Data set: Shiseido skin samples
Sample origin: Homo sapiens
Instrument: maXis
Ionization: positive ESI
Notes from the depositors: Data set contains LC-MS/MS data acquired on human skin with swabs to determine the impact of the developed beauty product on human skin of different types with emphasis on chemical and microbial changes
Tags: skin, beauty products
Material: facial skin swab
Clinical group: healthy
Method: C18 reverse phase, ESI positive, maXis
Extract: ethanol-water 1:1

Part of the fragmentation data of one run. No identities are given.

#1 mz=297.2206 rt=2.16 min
mz rel_int
195.110 7
234.184 29
235.191 8
253.053 8
262.176 9
280.191 67
281.196 9
283.174 36
295.174 8
297.218 100

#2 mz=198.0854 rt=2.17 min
mz rel_int
119.033 6
139.035 4
145.050 5
154.058 15
154.124 4
160.973 5
174.985 10
176.070 33
193.038 6
198.085 100

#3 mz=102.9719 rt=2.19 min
mz rel_int
84.961 100

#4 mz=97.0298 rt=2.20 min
mz rel_int
78.999 100
97.031 42

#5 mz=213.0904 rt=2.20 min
mz rel_int
145.058 38
154.055 33
157.005 18
160.055 47
162.007 24
182.073 26
191.951 27
195.125 18
201.959 18
213.090 100

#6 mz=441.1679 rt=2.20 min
mz rel_int
219.056 5
237.061 3
263.079 9
289.090 3
307.109 13
333.124 3
351.134 13
395.158 100
396.166 25
439.182 3

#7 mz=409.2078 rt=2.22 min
mz rel_int
115.011 8
159.107 7
233.931 10
316.917 7
345.152 7
359.874 9
368.888 9
386.904 7
406.895 7
409.207 100

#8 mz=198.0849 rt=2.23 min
mz rel_int
132.045 3
145.054 3
154.056 5
163.028 2
167.064 3
174.985 3
175.031 2
176.072 20
196.075 2
198.083 100

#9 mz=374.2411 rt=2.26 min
mz rel_int
89.061 6
101.062 12
133.086 8
195.124 9
237.854 6
271.842 6
356.897 6
357.209 100
357.339 6
358.213 15

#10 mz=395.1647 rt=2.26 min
mz rel_int
237.062 11
282.855 11
283.927 10
307.103 10
322.362 9
332.859 9
367.851 8
368.873 8
393.165 8
395.163 100

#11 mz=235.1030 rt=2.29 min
mz rel_int
160.060 14
167.066 10
171.038 12
182.069 42
198.935 8
209.067 10
212.919 8
213.089 20
219.054 21
235.101 100

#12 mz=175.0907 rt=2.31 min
mz rel_int
129.038 6
131.066 9
138.969 6
149.038 7
152.086 7
154.071 7
156.960 15
156.976 13
173.068 11
175.089 100

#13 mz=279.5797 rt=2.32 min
mz rel_int
91.058 36
117.070 35
154.056 30
177.896 35
183.076 40
223.051 39
225.020 32
230.939 32
261.909 31
269.919 100

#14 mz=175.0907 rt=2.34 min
mz rel_int
98.957 12
122.055 11
131.061 11
138.966 13
143.995 20
153.075 34
156.964 28
156.973 33
158.002 12
175.089 100

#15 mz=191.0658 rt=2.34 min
mz rel_int
84.968 35
119.001 24
138.032 24
151.005 23
156.967 22
160.986 23
162.008 76
162.994 24
172.994 27
191.065 100

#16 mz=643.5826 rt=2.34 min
mz rel_int
161.064 11
183.079 100
184.088 13
185.073 9
306.889 5
496.398 5
502.705 5
558.430 5
579.382 6
620.708 7

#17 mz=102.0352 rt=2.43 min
mz rel_int
79.019 14
79.077 12
84.959 100
88.024 15

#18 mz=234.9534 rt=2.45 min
mz rel_int
145.020 8
162.037 10
164.967 10
171.048 11
198.933 11
216.941 22
219.058 12
222.069 12
233.069 8
234.951 100

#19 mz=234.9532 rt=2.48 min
mz rel_int
105.034 6
189.051 8
198.935 8
206.029 6
207.029 13
209.071 13
216.933 12
219.053 11
223.118 6
234.951 100

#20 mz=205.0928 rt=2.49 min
mz rel_int
126.042 1
139.052 1
145.021 1
161.067 13
163.025 1
183.078 23
184.084 1
185.075 2
189.044 3
205.090 100

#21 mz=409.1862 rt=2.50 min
mz rel_int
306.975 3
324.859 3
333.868 3
347.073 3
353.834 2
361.887 3
366.147 3
389.886 3
407.184 10
409.186 100

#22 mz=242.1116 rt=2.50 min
mz rel_int
145.013 3
151.966 3
157.932 3
166.056 3
167.063 6
185.904 6
189.048 3
211.094 6
220.094 8
242.110 100

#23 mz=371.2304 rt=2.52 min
mz rel_int
86.096 34
195.117 41
235.086 41
245.160 44
250.091 36
310.366 36
338.890 36
355.190 45
369.172 100
371.225 60

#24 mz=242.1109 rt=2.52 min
mz rel_int
139.047 6
152.056 6
167.068 13
176.066 7
203.965 7
220.096 6
230.938 7
233.939 6
239.070 5
242.109 100

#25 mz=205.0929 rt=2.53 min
mz rel_int
153.012 27
163.965 40
164.929 24
177.006 25
186.965 14
187.002 27
189.045 26
205.091 100

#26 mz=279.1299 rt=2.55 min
mz rel_int
124.029 11
167.064 14
204.085 34
219.052 11
226.099 22
228.096 14
237.064 16
239.935 18
251.084 11
279.127 100

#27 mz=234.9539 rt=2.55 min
mz rel_int
118.998 10
158.014 9
181.045 9
188.912 12
189.040 10
191.062 11
198.928 23
209.072 22
219.053 32
234.950 100

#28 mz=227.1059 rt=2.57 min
mz rel_int
139.051 1
161.065 6
163.027 1
183.077 10
189.044 3
196.085 1
205.092 16
207.054 4
225.064 1
227.104 100

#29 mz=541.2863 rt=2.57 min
mz rel_int
261.097 8
368.873 12
374.844 11
383.822 9
395.975 8
456.751 8
467.959 8
499.161 8
507.487 12
541.279 100

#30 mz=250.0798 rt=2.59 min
mz rel_int
84.962 63
98.977 90
161.074 62
214.064 81
218.083 84
219.024 95
222.944 64
223.078 100
239.901 73
239.934 61

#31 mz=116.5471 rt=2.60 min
mz rel_int
105.038 100
110.692 61

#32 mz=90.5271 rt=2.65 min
mz rel_int
79.019 100
88.026 45
89.020 26

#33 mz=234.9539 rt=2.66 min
mz rel_int
160.041 17
191.051 17
198.932 43
200.929 17
207.028 29
207.051 22
213.074 15
216.936 15
219.054 33
234.953 100

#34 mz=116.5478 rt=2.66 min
mz rel_int
93.329 7
96.033 54
104.517 49
114.044 100

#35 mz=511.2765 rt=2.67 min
mz rel_int
253.917 29
298.031 26
466.822 27
472.827 32
492.839 30
494.836 30
507.493 87
508.015 26
508.515 37
511.281 100

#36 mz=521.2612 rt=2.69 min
mz rel_int
249.102 11
274.122 12
295.802 12
349.898 17
459.281 33
498.479 20
498.997 13
507.491 29
516.505 18
521.259 100

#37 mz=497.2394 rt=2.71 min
mz rel_int
272.880 1
292.953 1
296.157 1
343.867 1
399.366 1
428.841 1
437.242 1
480.812 1
495.231 3
497.237 100

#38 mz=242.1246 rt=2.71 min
mz rel_int
133.099 63
150.041 67
176.087 59
182.937 46
193.061 68
198.098 47
201.022 48
212.915 43
217.090 44
219.116 100

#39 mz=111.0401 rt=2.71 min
mz rel_int
79.022 96
87.004 100
92.988 73
97.028 100
102.039 77

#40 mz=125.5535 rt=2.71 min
mz rel_int
88.954 84
96.029 58
97.009 44
105.043 79
107.004 57
107.974 63
114.044 100

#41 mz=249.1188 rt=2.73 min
mz rel_int
161.064 5
196.084 6
205.089 10
221.925 5
227.105 24
231.926 4
232.930 8
233.072 9
239.941 5
249.117 100

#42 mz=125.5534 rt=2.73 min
mz rel_int
84.960 100
96.033 52
99.004 31
102.991 29
105.038 43
106.993 27
113.035 48
114.044 52

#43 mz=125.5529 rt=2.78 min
mz rel_int
79.003 37
84.960 100
89.963 44
102.970 84
107.005 73
114.048 64
116.935 35

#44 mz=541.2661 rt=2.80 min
mz rel_int
187.073 2
301.847 2
322.370 1
388.895 1
406.250 1
435.880 1
507.152 1
507.498 5
539.268 11
541.263 100

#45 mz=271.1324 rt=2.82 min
mz rel_int
198.929 6
218.097 6
233.067 6
234.952 19
249.119 11
250.121 6
251.086 6
252.962 30
255.047 6
271.130 100

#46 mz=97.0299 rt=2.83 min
mz rel_int
78.998 100
88.588 9

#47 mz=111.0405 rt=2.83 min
mz rel_int
88.022 100
90.908 10
90.948 28
99.015 33
102.036 47
108.017 32

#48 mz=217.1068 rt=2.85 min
mz rel_int
131.042 3
133.013 3
157.088 3
162.057 2
189.042 2
191.061 5
197.988 4
198.960 2
209.073 3
217.105 100

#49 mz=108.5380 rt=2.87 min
mz rel_int
87.005 35
88.514 28
90.780 9
92.076 7
98.513 100
98.611 10
98.717 5
99.500 8

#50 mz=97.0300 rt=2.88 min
mz rel_int
97.007 100

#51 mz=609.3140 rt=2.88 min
mz rel_int
202.951 19
219.153 17
354.343 19
371.120 15
466.171 14
466.268 19
477.295 19
526.922 15
567.290 16
609.305 100

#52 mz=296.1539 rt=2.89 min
mz rel_int
151.030 4
249.001 4
250.119 4
254.162 4
263.119 5
266.948 3
273.119 4
283.187 4
294.150 7
296.153 100

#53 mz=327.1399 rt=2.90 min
mz rel_int
99.050 9
171.035 10
207.055 23
251.078 28
265.212 8
290.912 8
304.134 100
304.183 12
305.136 26
321.127 14

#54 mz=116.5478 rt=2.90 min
mz rel_int
80.951 14
96.033 27
114.041 100

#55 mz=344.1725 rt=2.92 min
mz rel_int
95.087 5
114.054 4
115.048 6
128.987 4
254.141 100
255.141 10
264.909 4
307.143 5
328.669 5
344.169 21

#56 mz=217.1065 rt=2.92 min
mz rel_int
82.073 2
151.029 4
157.085 5
158.120 2
191.061 2
197.994 2
198.953 5
199.988 2
209.066 2
217.106 100

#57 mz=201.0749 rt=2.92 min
mz rel_int
159.991 6
163.014 6
167.970 4
176.994 4
182.997 6
184.965 3
189.088 5
201.073 100

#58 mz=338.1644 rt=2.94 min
mz rel_int
193.062 33
227.138 30
240.085 43
251.845 37
300.864 33
304.908 39
310.918 37
329.887 58
336.120 30
338.165 100

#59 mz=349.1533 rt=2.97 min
mz rel_int
207.056 12
233.070 19
251.080 11
277.097 15
304.125 9
321.123 11
326.148 100
326.651 26
327.149 11
347.145 12

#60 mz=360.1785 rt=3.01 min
mz rel_int
135.079 72
199.178 81
202.954 70
213.072 81
262.913 100
263.106 88
301.888 62
334.875 66
336.880 58
358.176 66
